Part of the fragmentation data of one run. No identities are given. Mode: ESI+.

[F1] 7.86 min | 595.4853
strong (>30%): 309.2394
medium (5-30%): 126.0256 133.0873 163.1459 177.0058 225.1387 227.1470 277.1374 310.2448 337.2512 462.2673
weak (<5%): 135.1171 167.1496 205.1552 213.1590 243.1329 251.1078 307.1479 335.2302 338.2645 347.2090 383.2867

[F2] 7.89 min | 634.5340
strong (>30%): 348.2878
medium (5-30%): 151.0807 153.1298 252.1883 307.1844 307.2257 309.1306 309.2387 310.2429 311.1446 349.2872 395.2681 484.2271
weak (<5%): 89.0662 125.1036 171.1030 174.0605 177.1702 313.1609 355.2747 415.2050 589.0868

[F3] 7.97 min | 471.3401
strong (>30%): 321.2743 471.3402
medium (5-30%): 153.0823 322.2774 435.2677
weak (<5%): 119.0817 123.0832 131.0872 137.1002 149.0128 152.0839 158.1545 173.0624 231.0280 313.2112 325.1711 345.9860 360.8490 408.2533

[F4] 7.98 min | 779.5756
strong (>30%): 331.2234 471.3430 472.3473
medium (5-30%): 133.0921 332.2231 470.3299
weak (<5%): 131.0882 143.1068 165.1301 177.1141 187.1136 195.1339 202.1181 205.1511 233.0738 264.1238 333.2386 339.1523 447.2339 473.3446 505.3079 733.4395

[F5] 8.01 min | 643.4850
strong (>30%): 331.2215
medium (5-30%): 332.2247 333.2283 335.2514
weak (<5%): 147.1012

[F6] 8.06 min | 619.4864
strong (>30%): 307.2232 335.2551
medium (5-30%): 308.2279 331.2239 336.2604
weak (<5%): 309.2310 332.2245 477.9769 540.0026

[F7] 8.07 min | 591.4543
strong (>30%): 307.2260 308.2267
medium (5-30%): 279.1225 335.2464 364.2270 386.1693
weak (<5%): 133.0882 165.0838 181.0849 187.1225 235.1528 265.1009 274.2315 391.2262 411.3493 442.8034 461.2650 589.4108

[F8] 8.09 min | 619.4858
strong (>30%): 307.2229 335.2570
medium (5-30%): 157.0998 181.0851 233.1872 308.2408 331.2178 333.2466 336.2615 540.0078
weak (<5%): 149.1298 179.0682 307.1718 311.1332 332.2276 333.1748 343.2013 377.2663 391.9594 393.9767 486.2629 486.8093

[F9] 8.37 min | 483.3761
strong (>30%): 483.3781
medium (5-30%): 81.0754 126.1016 165.0918 166.1015 167.0291 185.1319 203.1060 210.1202 228.1441 295.1501 296.1664 384.3391 404.8340 424.2460 453.3593 454.3817 481.3174
weak (<5%): 115.1123 118.0765 237.1196 265.0985

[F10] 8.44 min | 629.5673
strong (>30%): 247.2413 265.2516 297.2777
medium (5-30%): 123.1209 135.1187 139.1151 149.1351 163.1495 167.1455 177.1643 181.1606 191.1816 248.2446 266.2542 298.2821
weak (<5%): 95.0894 111.1209 121.1053 157.1251 213.1833 227.2024 299.2839

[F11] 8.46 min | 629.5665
strong (>30%): 247.2405 265.2505 297.2754 298.2788
medium (5-30%): 95.0912 109.1031 111.0854 121.1039 125.0996 135.1183 139.1159 139.1522 149.1352 153.1294 163.1462 177.1675 181.1574 191.1772 199.1702 205.1993 248.2427 266.2586

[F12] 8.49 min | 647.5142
strong (>30%): 333.2409 337.2696
medium (5-30%): 257.1482 297.2787 331.2270 334.2458 335.2437
weak (<5%): 110.1078 121.1067 155.1089 161.1248 164.9263 205.1478 237.1065 261.0515 331.0808 335.1427 335.2996 336.2558 338.2677 371.2068 526.2657

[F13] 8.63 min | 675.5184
strong (>30%): 335.2544
medium (5-30%): 133.0892 336.2582 337.2670 363.2488
weak (<5%): 191.1258 205.1423 227.1258 364.2490

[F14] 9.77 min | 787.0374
strong (>30%): 133.0887 177.1146 191.1267 213.1100 787.0436
medium (5-30%): 89.0644 103.0787 117.0954 131.1103 147.1033 180.1037 186.1256 187.1151 192.1347 194.1267 199.0964 205.1438 244.1641 257.1380 266.1890 273.1921 288.1997

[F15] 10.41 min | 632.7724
strong (>30%): 226.9521
medium (5-30%): 149.1166 227.9548 269.1025 270.9736 291.1925 294.9344 350.7168 362.9250 417.2521 425.9958 430.9194 589.2375 629.4828
weak (<5%): 198.2461 295.9315 327.1415 372.9147 439.1617 439.2136 521.2665

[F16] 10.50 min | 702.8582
strong (>30%): 226.9506
medium (5-30%): 133.0892 157.1116 158.9648 199.0830 200.0979 205.0387 205.1396 213.1082 221.1087 233.1749 257.1394 294.9317 295.1514 331.2028 346.2778 347.2109 362.9216 389.2485 409.2675 447.2897 621.4133

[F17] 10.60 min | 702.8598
strong (>30%): 226.9536
medium (5-30%): 90.9803 133.0900 158.9628 186.1249 213.1057 227.9562 233.1779 294.9479 331.2119 349.2401 362.9359 371.2444 373.2364 409.2660 415.3907 430.9127 505.3324 563.3705 671.4027
weak (<5%): 230.1557 267.1643

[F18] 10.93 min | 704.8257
strong (>30%): 226.9541 362.9296 430.9127
medium (5-30%): 89.0649 158.9666 175.1411 227.9659 249.1433 294.9427 302.2258 306.2033 323.1450 364.9252 389.2381 447.2946 472.3306 487.3213 498.9092 555.8587 621.4058 663.4674 684.1324

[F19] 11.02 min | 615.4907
strong (>30%): 615.4919
medium (5-30%): 344.2226 613.4824
weak (<5%): 97.1075 123.0474 135.0053 158.9657 179.0728 191.0783 209.0861 211.0569 226.9553 253.0981 279.1156 333.2320 350.2039 367.0659 409.0430 409.1906 414.1621

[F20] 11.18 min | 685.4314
strong (>30%): 485.3593 685.4325
medium (5-30%): 135.0065 163.0312 175.1422 187.0333 191.0661 205.0524 216.9268 226.9526 235.1653 253.1433 270.9679 323.1453 325.1949 340.9362 345.0609 369.0113 468.8767 554.8570 615.5027 681.4517

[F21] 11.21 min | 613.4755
strong (>30%): 613.4714
medium (5-30%): 123.0418 135.0056 145.0285 175.0346 192.0252 204.0387 209.1124 226.9496 253.0973 255.2252 270.9750 293.1322 354.9229
weak (<5%): 137.0638 202.0818 206.0417 252.1330 253.1428 295.1087 323.1365 439.2396

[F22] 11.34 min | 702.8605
strong (>30%): 226.9508
medium (5-30%): 158.9656 229.0075 362.9259 430.9168 569.3745 645.3679
weak (<5%): 117.1040 133.0954 135.0047 159.1445 177.1105 226.7442 227.1215 235.1292 240.9153 341.0222 364.9346 367.0238 400.2532 637.4749 658.1088

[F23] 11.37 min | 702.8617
strong (>30%): 226.9529
medium (5-30%): 90.9818 137.0595 158.9653 181.0818 227.9600 235.1331 294.9409 309.1514 362.9191 390.2691 569.3827
weak (<5%): 182.0851 199.0896 223.0322 237.9829 265.0999 297.1248 307.1833 410.8938 423.7739 430.9193

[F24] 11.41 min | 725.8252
strong (>30%): 685.4317 686.4366
medium (5-30%): 117.0928 124.0507 157.1200 176.0648 186.1213 207.1278 226.9473 244.1672 253.1169 267.1138 305.9370 324.9880 351.0340 351.1754 357.2520 427.2268 454.1566 481.2971 519.4196 687.4288

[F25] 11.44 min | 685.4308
strong (>30%): 685.4321
medium (5-30%): 158.9703 175.0358 193.0866 208.0235 237.1154 239.0814 427.2180 496.3846 571.4921 683.3643
weak (<5%): 135.1128 157.0652 176.0718 177.0967 211.0904 226.9522 252.0904 295.1376 325.1573 413.1118 681.6033

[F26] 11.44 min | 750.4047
strong (>30%): 709.3806 710.3809 711.3760
medium (5-30%): 118.0991 177.1207 188.1214 226.9513 270.9754 303.2001 343.2184 353.1658 445.2665 447.2735 710.3271 713.3880 747.3813
weak (<5%): 133.0886 135.0060 158.9646 205.0840 256.9679 709.2796

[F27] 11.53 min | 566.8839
strong (>30%): 158.9655 226.9502
medium (5-30%): 90.9736 123.0389 133.0271 135.0064 138.0685 147.0677 161.0232 162.0272 163.1125 182.0922 205.0864 222.9067 223.0913 249.1524 263.1311 284.2947 293.1833 295.1475 298.3405 311.2933

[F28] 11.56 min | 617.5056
strong (>30%): 617.5085
medium (5-30%): 162.9998 175.0382 236.1326 248.9851 311.1397 323.1589 328.0444 437.0530 485.2781 501.4007 615.4884 615.5424 615.5819

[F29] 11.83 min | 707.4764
strong (>30%): 639.4958 640.5041
medium (5-30%): 226.9525 359.2554 551.3165 607.3917 641.4984
weak (<5%): 109.1060 120.0582 171.1108 193.0498 228.9602 298.9685 313.1394 337.2761 345.3013 360.2552 368.0464 458.4595 495.2881 507.8279 596.3225

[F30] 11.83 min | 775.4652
strong (>30%): 639.4950
medium (5-30%): 112.0130 133.0889 149.0054 161.0242 163.0048 205.0101 226.9500 235.1342 241.0402 271.9818 275.1656 304.2279 353.0908 359.2580 360.2789 400.2570 413.2188 640.4984 641.5032 642.5179 773.7231

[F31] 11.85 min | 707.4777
strong (>30%): 639.4954 640.4994
medium (5-30%): 90.9785 158.9633 161.0264 195.1031 200.1442 226.9540 237.1677 301.0233 303.1204 305.1355 311.1544 333.2189 359.2560 365.2627 495.2654 641.5048 705.5377
weak (<5%): 103.0227 254.1585 302.1604

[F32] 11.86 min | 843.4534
strong (>30%): 158.9680 226.9507
medium (5-30%): 90.9801 135.0057 162.0542 201.1330 222.1400 227.1049 227.9522 229.0060 251.0000 280.1928 298.0293 323.0486 338.2677 362.9228 369.1858 381.1960 423.1972 446.9841 511.3741 520.3168

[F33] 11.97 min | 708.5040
strong (>30%): 495.2614 551.3318 552.3322 607.3881 608.3990 663.4483
medium (5-30%): 161.0167 179.0696 179.1059 226.9563 289.1764 313.0721 368.1929 439.2086 440.2105 496.2533 497.2660 551.2581 553.3328 639.4910 664.4465 665.4473

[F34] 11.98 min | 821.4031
strong (>30%): 685.4316 686.4384
medium (5-30%): 89.0678 133.0919 135.0042 137.0621 164.1112 172.1088 181.0861 191.1270 195.0991 226.9543 230.1425 237.1515 239.1185 270.9798 305.1368 362.9209 377.1511 421.2153 430.8982 687.4824

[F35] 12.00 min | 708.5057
strong (>30%): 495.2650 551.3278 607.3919 608.3962 663.4547
medium (5-30%): 158.9662 191.0286 226.9496 439.2019 440.2004 496.2628 552.3318 607.3074 609.3915 639.4987 663.3835 664.4182 664.4606
weak (<5%): 269.1078 298.9728 451.2478 665.4670

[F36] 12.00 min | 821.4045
strong (>30%): 685.4387 686.4402
medium (5-30%): 123.0460 133.0944 195.0642 195.1247 226.9522 251.0897 253.1042 259.1716 551.2519 685.3813 686.2311 687.4473
weak (<5%): 87.0401 120.0056 156.1364 180.1084 413.0456 438.2395 523.3127 819.5182

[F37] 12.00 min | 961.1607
strong (>30%): 226.9512 294.9388 295.1514
medium (5-30%): 127.0777 227.9553 293.1296 296.1511 297.1316 297.1654 361.1296 685.4257
weak (<5%): 158.9659 242.9597 299.1389 312.0358 430.9099 490.9852 663.4619 686.4491 687.3568

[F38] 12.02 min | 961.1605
strong (>30%): 226.9509 294.9374 295.1527
medium (5-30%): 158.9684 198.9431 227.9525 237.1069 293.1352 295.1114 295.9484 296.1167 296.1516 297.1308 297.1564 298.1252 301.1307 404.1436 571.7010 685.4312 686.4353 687.4514 778.1838

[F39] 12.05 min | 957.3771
strong (>30%): 226.9497 295.1516
medium (5-30%): 121.0672 158.9655 195.0987 227.0338 249.1166 289.1698 291.1267 291.1566 293.1360 293.1790 294.1426 294.9382 296.1517 297.1165 297.1731 430.9081 546.9599 613.2919 664.4382 685.4388

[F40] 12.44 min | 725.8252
strong (>30%): 685.4370
medium (5-30%): 117.0932 226.9431 227.1297 409.2282 686.4429 687.4458
weak (<5%): 123.0472 176.1493 209.0842 244.1431 263.1641 295.1536 311.1531 351.1874 385.1759 427.2085 448.8753 607.3929 655.2766 679.4658 685.3343

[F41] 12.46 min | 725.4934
strong (>30%): 685.4354 686.4434
medium (5-30%): 115.0803 117.0986 687.4561
weak (<5%): 120.9927 121.0669 135.0042 195.0591 226.9517 265.1406 307.1878 311.1471 315.0184 351.2201 369.1835 437.2859 477.1560 487.3231 519.4113 531.3574 704.4377

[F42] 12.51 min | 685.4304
strong (>30%): 685.4333
medium (5-30%): 179.0687 195.1026 226.9505
weak (<5%): 121.0665 123.0432 135.0034 147.1049 157.0903 189.1510 203.1736 207.1070 212.0225 213.0290 270.1099 311.1482 336.8820 347.3059 365.1972 563.2792 641.2632 683.6308

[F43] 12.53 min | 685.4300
strong (>30%): 685.4371
medium (5-30%): 123.0442 226.9478 337.1696
weak (<5%): 135.0014 152.0473 158.9630 161.0155 165.0921 191.1367 195.1039 197.0941 201.0290 255.1235 266.2789 274.9181 327.1357 351.1828 386.2251 387.1515 411.0715 479.3133

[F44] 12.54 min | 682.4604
strong (>30%): 135.0041 178.0558 189.0757 200.9491 226.9494 251.1206 311.1470 341.0270 346.2379 351.1435 385.1223 395.1656 395.1939 408.0969 441.2085 442.2281 551.3270 573.5145 608.3874 663.4391

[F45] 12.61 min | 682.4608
strong (>30%): 101.0978 104.9998 158.9729 161.1180 173.0260 181.0807 219.0624 226.9527 253.0898 267.1408 270.9751 279.1614 283.1507 295.1392 312.1421 325.1949 371.2383 395.2118 481.1257 493.2536 552.3348 607.3856

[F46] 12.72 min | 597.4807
strong (>30%): 597.4850
medium (5-30%): 123.0441 123.0861 158.9615 169.0576 175.0425 176.0676 193.0869 195.0976 196.0711 206.0966 221.1223 223.0969 226.9553 251.1313 259.0145 295.1444 309.1731 311.1882 312.3003 321.1345 595.3011

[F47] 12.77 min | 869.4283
strong (>30%): 226.9522
medium (5-30%): 89.0642 90.9829 158.9638 252.8782 293.1032 294.9390 295.1170 315.3036 329.1991 430.9263 597.4808 598.4857
weak (<5%): 174.9899 181.0850 213.0117 227.0993 227.9506 228.9459 528.2247 617.8227 806.5919

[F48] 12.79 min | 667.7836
strong (>30%): 597.4839 598.4896
medium (5-30%): 103.0859 186.1281 197.0776 226.9495 233.1745 253.1429 270.9841 284.2645 309.1608 311.2991 347.1855 362.9222 365.1940 385.0917 389.2493 395.2075 461.1831 461.3631 599.4849 665.3201

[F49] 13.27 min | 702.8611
strong (>30%): 226.9516
medium (5-30%): 158.9648 362.9228 430.9152
weak (<5%): 142.9399 227.9584 294.8592 294.9366 662.1847

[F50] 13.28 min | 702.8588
strong (>30%): 226.9510
medium (5-30%): 158.9657 294.9393 362.9267 430.9105
weak (<5%): 227.9565

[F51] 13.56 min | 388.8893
strong (>30%): 294.9037 310.9116 312.9101 330.9190
medium (5-30%): 84.9665 149.0281 176.9405 194.9478 250.9429 256.8836 258.8802 274.8438 274.8928 276.8865 292.9051 313.9100 314.9082 328.9254 329.9225 334.8618 338.8770 388.8928

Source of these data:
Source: Mus musculus
MS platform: maXis 4G
Preparation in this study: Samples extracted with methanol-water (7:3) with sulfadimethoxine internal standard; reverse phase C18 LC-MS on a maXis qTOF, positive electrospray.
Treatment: taurocholic acid gavage
Extract: methanol-water (7:3)
Material: feces
Time: time point 1
Title: Bile acids gavage experiment
Tags: bile acids, mice
Accession: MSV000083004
